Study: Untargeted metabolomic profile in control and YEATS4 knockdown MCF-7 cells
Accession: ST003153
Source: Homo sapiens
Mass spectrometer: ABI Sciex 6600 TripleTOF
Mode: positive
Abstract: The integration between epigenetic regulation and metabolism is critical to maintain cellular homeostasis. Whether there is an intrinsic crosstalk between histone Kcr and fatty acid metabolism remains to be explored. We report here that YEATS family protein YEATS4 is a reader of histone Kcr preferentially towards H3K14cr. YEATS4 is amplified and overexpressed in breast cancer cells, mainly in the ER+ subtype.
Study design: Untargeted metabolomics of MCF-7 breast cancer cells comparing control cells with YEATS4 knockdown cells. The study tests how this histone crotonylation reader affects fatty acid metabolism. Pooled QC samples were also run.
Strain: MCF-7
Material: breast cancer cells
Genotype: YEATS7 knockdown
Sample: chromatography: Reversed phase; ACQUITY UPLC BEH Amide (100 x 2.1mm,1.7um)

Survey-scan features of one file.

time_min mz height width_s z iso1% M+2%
6.72 112.054 5.1e3 3 - - -
6.72 338.077 3.6e3 3 - - -
6.72 292.113 3.0e3 7 - - -
6.72 403.207 2.1e3 3 - - -
6.72 442.168 1.9e3 5 - - -
6.72 439.237 1.7e3 4 - - -
6.72 321.097 1.3e3 15 - - -
6.72 504.250 1.3e3 3 - - -
6.74 521.120 6.9e3 3 1 23 14
6.74 452.063 5.5e3 3 - - -
6.74 262.060 4.0e3 3 - - -
6.74 428.064 3.6e3 4 - - -
6.74 468.112 3.1e3 3 - - -
6.74 272.099 2.6e3 7 - - -
6.74 587.145 2.5e3 3 - - -
6.74 556.294 2.4e3 5 2 101 -
6.74 504.044 2.3e3 3 - - -
6.74 136.925 1.5e3 3 - - -
6.75 695.162 9.8e3 3 1 29 -
6.75 470.163 5.9e3 5 1 20 -
6.75 282.130 5.9e3 4 - - -
6.75 431.090 4.8e3 3 - - -
6.75 652.080 3.3e3 3 - - -
6.75 492.211 2.9e3 4 - - -
6.75 288.075 2.4e3 3 - - -
6.75 531.160 2.3e3 4 - - -
6.75 410.008 2.1e3 3 - - -
6.75 744.036 1.8e3 3 - - -
6.75 329.170 1.6e3 5 - - -
6.75 374.083 1.5e3 3 - - -
6.76 433.222 6.6e3 3 - - -
6.76 977.179 4.4e3 3 1 46 -
6.76 347.021 4.2e3 10 - - -
6.76 694.157 4.1e3 4 - - -
6.76 191.072 3.8e3 3 - - -
6.76 458.246 3.8e3 3 - - -
6.76 551.172 3.4e3 4 - - -
6.76 488.254 3.4e3 3 - - -
6.76 119.038 3.4e3 12 - - -
6.76 386.035 2.7e3 3 - - -
6.76 418.219 2.1e3 3 - - -
6.76 245.068 2.1e3 9 - - -
6.76 425.217 2.0e3 3 - - -
6.76 341.195 2.0e3 32 - - -
6.76 536.186 1.6e3 13 - - -
6.76 347.580 1.5e3 3 - - -
6.76 291.076 1.5e3 30 - - -
6.77 1034.120 5.9e3 4 - - -
6.77 752.100 3.5e3 4 - - -
6.77 572.090 3.3e3 3 1 30 -
6.77 292.993 3.3e3 4 - - -
6.77 1050.087 2.7e3 4 1 75 -
6.77 915.215 2.5e3 6 - - -
6.77 798.180 2.1e3 3 1 41 -
6.77 442.984 1.3e3 4 - - -
6.78 811.205 1.1e4 3 - - -
6.78 826.074 1.1e4 3 1 23 -
6.78 325.056 8.0e3 4 1 12 -
6.78 109.031 7.4e3 4 - - -
6.78 1029.162 4.6e3 3 1 26 -
6.78 114.058 1.9e3 5 - - -
6.78 69.035 1.8e3 3 - - -
6.78 421.081 1.4e3 4 - - -
6.78 653.178 1.3e3 3 - - -
6.79 646.065 1.2e4 5 1 29 -
6.79 274.983 1.7e3 3 - - -
6.80 98.063 7.8e3 4 - - -
6.80 127.043 6.9e3 4 - - -
6.80 145.072 6.4e3 6 - - -
6.80 97.031 6.0e3 4 - - -
6.80 831.029 4.2e3 5 - - -
6.80 150.060 1.4e3 3 - - -
6.81 427.008 9.0e3 3 - - -
6.81 108.047 6.6e3 4 - - -
6.81 610.272 4.7e3 4 - - -
6.81 286.669 1.6e3 4 - - -
6.81 376.115 1.4e3 2 - - -
6.82 80.975 4.7e3 6 - - -
6.82 780.135 3.1e3 3 - - -
6.82 251.009 2.3e3 6 - - -
6.82 916.211 1.6e3 4 - - -
6.82 372.334 1.3e3 9 - - -
6.83 1068.163 5.4e3 4 1 46 -
6.83 471.251 2.6e3 3 - - -
6.83 655.103 2.4e3 4 - - -
6.83 380.139 1.9e3 6 - - -
6.83 527.304 1.9e3 4 - - -
6.83 387.213 1.8e3 8 - - -
6.83 266.098 1.7e3 11 - - -
6.83 380.715 1.7e3 5 2 39 -
6.83 489.261 1.6e3 4 - - -
6.83 747.367 1.5e3 4 - - -
6.84 662.104 4.1e3 4 - - -
6.84 724.115 3.5e3 4 - - -
6.84 544.257 2.3e3 4 - - -
6.84 529.083 2.1e3 5 - - -
6.84 331.562 1.7e3 4 - - -
6.84 268.115 1.7e3 6 - - -
6.84 836.166 1.7e3 4 1 59 -
6.84 755.881 1.6e3 2 - - -
